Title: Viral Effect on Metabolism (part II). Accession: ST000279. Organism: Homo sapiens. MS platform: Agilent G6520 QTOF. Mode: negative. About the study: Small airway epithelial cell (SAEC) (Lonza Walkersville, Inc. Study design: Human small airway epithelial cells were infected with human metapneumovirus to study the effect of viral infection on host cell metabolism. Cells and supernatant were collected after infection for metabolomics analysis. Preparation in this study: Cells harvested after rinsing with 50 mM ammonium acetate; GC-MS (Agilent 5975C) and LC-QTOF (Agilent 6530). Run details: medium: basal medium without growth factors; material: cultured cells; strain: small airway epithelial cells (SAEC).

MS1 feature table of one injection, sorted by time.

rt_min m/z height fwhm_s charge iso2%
11.51 254.958 1.9e3 23 - -
11.51 163.051 1.3e3 8 - -
11.51 609.357 1.0e3 8 - -
11.51 568.954 9.3e2 21 - -
11.51 242.948 9.2e2 6 - -
11.53 280.981 2.3e3 91 - -
11.53 98.952 2.1e3 61 - -
11.53 305.024 1.9e3 16 - -
11.53 517.280 1.1e3 22 - -
11.53 304.169 1.0e3 12 - -
11.53 394.976 9.9e2 30 - -
11.53 354.856 9.8e2 28 - -
11.54 397.019 2.0e3 22 - -
11.54 333.065 1.8e3 22 - -
11.56 192.069 1.7e3 93 - -
11.56 473.283 1.3e3 9 - -
11.56 449.164 1.2e3 34 - -
11.56 365.246 1.0e3 24 - -
11.56 302.946 1.0e3 13 - -
11.56 218.985 1.0e3 8 - -
11.58 291.097 1.8e3 23 - -
11.58 461.288 1.5e3 20 - -
11.58 333.069 1.5e3 9 - -
11.58 131.082 1.4e3 35 - -
11.58 502.983 1.1e3 27 - -
11.58 478.960 1.0e3 12 - -
11.58 275.103 1.0e3 15 - -
11.58 448.263 1.0e3 20 - -
11.58 494.970 9.2e2 27 - -
11.59 462.989 1.9e3 22 - -
11.59 663.356 1.4e3 26 - -
11.59 222.930 1.2e3 29 - -
11.59 488.282 9.8e2 8 - -
11.61 267.093 2.6e3 33 - -
11.61 225.080 1.3e3 62 - -
11.63 309.102 1.5e3 26 - -
11.63 325.027 1.4e3 15 - -
11.63 412.993 1.1e3 10 - -
11.63 248.050 1.0e3 17 - -
11.63 309.026 9.8e2 25 - -
